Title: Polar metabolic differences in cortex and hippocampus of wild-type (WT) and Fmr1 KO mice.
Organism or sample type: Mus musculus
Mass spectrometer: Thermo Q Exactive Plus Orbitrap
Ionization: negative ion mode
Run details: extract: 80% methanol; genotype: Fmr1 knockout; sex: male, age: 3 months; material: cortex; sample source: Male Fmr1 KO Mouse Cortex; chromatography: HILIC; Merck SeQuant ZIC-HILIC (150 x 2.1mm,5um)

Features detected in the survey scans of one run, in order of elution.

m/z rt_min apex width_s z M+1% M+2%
119.049 6.98 4.7e4 19 - - -
170.081 6.98 3.6e4 30 - - -
232.925 6.99 1.3e5 39 - - -
300.040 6.99 6.1e4 33 1 9 -
116.071 7.01 3.3e5 6 - - -
383.124 7.01 3.2e5 10 1 21 3
354.032 7.01 2.8e5 14 1 14 2
179.055 7.01 1.2e5 22 - - -
71.013 7.01 1.2e5 10 - - -
354.083 7.01 9.2e4 17 1 18 -
399.097 7.01 8.7e4 10 1 18 -
302.056 7.01 8.6e4 17 1 8 -
173.957 7.01 7.8e4 59 - - -
405.105 7.01 6.9e4 10 1 21 -
218.022 7.01 6.1e4 20 - - -
429.152 7.01 5.4e4 39 - - -
155.946 7.01 4.8e4 52 - - -
105.018 7.03 2.1e5 17 - - -
196.028 7.03 1.9e5 30 - - -
121.040 7.03 1.8e5 10 - - -
149.045 7.03 1.6e5 14 - - -
225.055 7.03 1.3e5 20 - - -
242.041 7.03 9.5e4 17 1 11 -
145.051 7.03 8.1e4 6 - - -
236.005 7.03 5.4e4 50 - - -
351.074 7.03 5.3e4 16 - - -
141.066 7.03 4.9e4 17 - - -
140.985 7.03 4.0e4 53 - - -
163.039 7.05 9.1e4 17 - - -
808.120 7.05 6.6e4 37 - - -
401.157 7.05 5.9e4 16 1 16 -
226.039 7.05 4.5e4 14 - - -
144.001 7.05 4.5e4 27 - - -
363.154 7.05 4.4e4 16 - - -
372.094 7.05 4.1e4 16 - - -
421.079 7.05 4.0e4 12 - - -
392.168 7.05 3.8e4 29 1 39 -
255.035 7.05 3.7e4 16 - - -
254.698 7.05 3.5e4 13 - - -
272.089 7.05 3.3e4 23 - - -
367.118 7.05 3.3e4 22 - - -
544.229 7.05 3.1e4 13 - - -
403.556 7.06 1.0e5 29 2 56 -
341.172 7.08 1.4e5 14 - - -
145.061 7.08 6.8e4 32 - - -
140.071 7.08 6.5e4 92 - - -
89.026 7.08 5.8e4 4 - - -
333.013 7.08 5.6e4 14 - - -
216.099 7.08 3.4e4 20 - - -
159.077 7.10 1.1e5 16 - - -
174.954 7.10 6.8e4 49 - - -
304.080 7.10 5.4e4 14 - - -
326.063 7.10 4.1e4 13 - - -
917.982 7.10 3.3e4 6 - - -
311.116 7.10 3.2e4 12 - - -
175.072 7.13 1.7e5 22 - - -
166.017 7.13 1.4e5 26 - - -
71.012 7.13 1.4e5 19 - - -
277.087 7.13 5.6e4 18 - - -
124.006 7.13 4.6e4 32 - - -
88.039 7.15 2.6e5 20 - - -
121.040 7.15 2.2e5 16 - - -
182.996 7.15 1.6e5 32 - - -
75.007 7.15 1.1e5 12 - - -
283.069 7.15 6.7e4 17 1 18 -
132.056 7.17 2.3e5 6 - - -
189.040 7.17 1.4e5 16 - - -
145.051 7.17 1.3e5 6 - - -
171.066 7.17 1.2e5 6 - - -
131.035 7.17 1.2e5 4 - - -
120.056 7.17 1.2e5 6 - - -
121.051 7.17 1.2e5 6 - - -
130.040 7.17 1.0e5 6 - - -
105.045 7.17 8.7e4 6 - - -
118.040 7.17 7.3e4 6 - - -
136.051 7.17 7.2e4 6 - - -
132.029 7.17 6.0e4 16 - - -
160.097 7.17 5.6e4 19 - - -
144.056 7.17 5.3e4 6 - - -
187.061 7.17 5.2e4 24 - - -
167.012 7.17 4.5e4 22 - - -
241.094 7.17 3.8e4 19 - - -
131.070 7.17 3.5e4 58 - - -
384.118 7.18 6.4e4 15 1 10 -
222.098 7.20 2.5e5 19 - - -
245.114 7.20 1.3e5 35 1 13 -
205.083 7.20 1.2e5 20 - - -
240.051 7.20 1.0e5 16 - - -
135.032 7.20 7.7e4 9 - - -
141.016 7.20 6.3e4 19 - - -
158.118 7.20 5.5e4 13 - - -
347.110 7.20 3.8e4 11 - - -
144.066 7.20 3.3e4 17 - - -
135.023 7.20 3.2e4 9 - - -
121.028 7.22 2.8e5 9 - - -
73.028 7.22 1.4e5 33 - - -
378.105 7.22 8.7e4 20 - - -
144.102 7.22 6.5e4 19 - - -
244.130 7.22 5.8e4 15 - - -
89.026 7.22 5.0e4 4 - - -
171.077 7.22 3.7e4 22 - - -
149.060 7.22 3.3e4 68 - - -
295.084 7.24 9.8e4 13 - - -
262.130 7.24 6.1e4 10 - - -
141.091 7.24 4.5e4 144 - - -
109.040 7.27 2.9e5 17 - - -
132.056 7.27 2.9e5 6 - - -
145.051 7.27 2.4e5 6 - - -
83.024 7.27 1.8e5 10 - - -
91.029 7.27 1.4e5 6 - - -
131.035 7.27 1.3e5 4 - - -
121.051 7.27 1.3e5 6 - - -
90.008 7.27 1.3e5 17 - - -
148.051 7.27 1.2e5 16 - - -
157.051 7.27 1.1e5 6 - - -
92.024 7.27 1.1e5 6 - - -
105.045 7.27 1.0e5 6 - - -
130.040 7.27 9.8e4 6 - - -
134.035 7.27 8.3e4 4 - - -
225.038 7.27 7.0e4 12 - - -
175.061 7.27 6.6e4 9 - - -
82.040 7.27 5.5e4 25 - - -
110.035 7.27 5.1e4 9 - - -
193.071 7.27 4.1e4 22 - - -
201.077 7.27 4.1e4 17 - - -
132.066 7.27 4.0e4 20 - - -
93.008 7.27 3.6e4 9 - - -
114.018 7.27 3.5e4 24 - - -
387.164 7.27 3.1e4 23 - - -
356.120 7.27 3.5e4 13 - - -
129.091 7.29 1.6e5 37 - - -
78.958 7.29 1.5e5 7 - - -
96.976 7.29 1.1e5 126 - - -
164.038 7.29 8.5e4 16 - - -
135.023 7.29 7.5e4 13 - - -
195.074 7.29 5.5e4 13 - - -
138.019 7.29 4.3e4 145 - - -
144.029 7.29 3.5e4 19 - - -
305.082 7.32 7.0e4 22 1 21 -
135.034 7.32 5.8e4 20 - - -
115.075 7.34 2.4e5 13 - - -
84.008 7.34 3.9e4 12 - - -
75.007 7.36 2.5e5 14 - - -
77.968 7.36 7.3e4 152 - - -
147.067 7.36 3.5e4 14 - - -
124.051 7.36 3.4e4 10 - - -
293.049 7.36 3.2e4 9 - - -
239.004 7.37 2.4e5 19 1 4 3
279.053 7.39 9.8e4 13 - - -
334.992 7.39 8.4e4 16 1 16 -
78.966 7.39 5.8e4 126 - - -
118.040 7.39 5.7e4 10 - - -
89.020 7.39 4.6e4 16 - - -
142.998 7.41 2.9e5 6 - - -
437.026 7.41 7.8e4 23 - - -
238.007 7.41 6.7e4 19 - - -
243.062 7.41 4.9e4 19 - - -
135.944 7.41 3.1e4 19 - - -
616.045 7.42 4.5e4 13 1 15 -
315.985 7.42 3.5e4 17 - - -
85.028 7.44 1.6e5 7 - - -
594.063 7.44 1.6e5 17 - - -
323.079 7.44 1.1e5 13 - - -
145.051 7.44 8.6e4 10 - - -
89.026 7.44 5.9e4 12 - - -
113.023 7.44 5.2e4 42 - - -
316.981 7.44 1.3e5 19 1 10 10
394.958 7.44 3.4e4 20 - - -
132.056 7.46 1.4e5 14 - - -
133.051 7.46 4.6e4 14 - - -
122.035 7.46 4.4e4 12 - - -
107.043 7.46 4.1e4 12 - - -
136.050 7.46 3.9e4 12 - - -
186.078 7.46 3.6e4 9 - - -
330.061 7.46 3.2e4 23 - - -
595.067 7.47 3.1e4 19 - - -
147.029 7.49 2.7e5 12 - - -
267.025 7.49 8.7e4 14 - - -
285.537 7.49 7.9e4 23 - - -
198.954 7.49 7.6e4 111 - - -
168.024 7.49 4.8e4 16 - - -
174.076 7.49 4.1e4 23 - - -
135.044 7.49 3.8e4 55 - - -
152.995 7.51 1.8e5 16 - - -
413.072 7.51 6.7e4 10 - - -
74.992 7.53 5.6e4 56 - - -
437.071 7.53 4.4e4 9 - - -
467.034 7.53 3.8e4 10 - - -
496.986 7.53 3.7e4 11 - - -
445.052 7.53 3.6e4 9 - - -
267.074 7.54 3.3e4 3 - - -
116.071 7.56 2.4e5 33 - - -
305.045 7.56 1.2e5 20 - - -
435.055 7.56 6.2e4 11 - - -
154.017 7.56 4.8e4 17 - - -
403.029 7.56 4.1e4 12 - - -
156.935 7.56 3.2e4 15 - - -
239.115 7.56 2.7e5 15 1 12 -
117.018 7.58 2.3e5 92 - - -
391.029 7.58 1.6e5 13 1 12 -
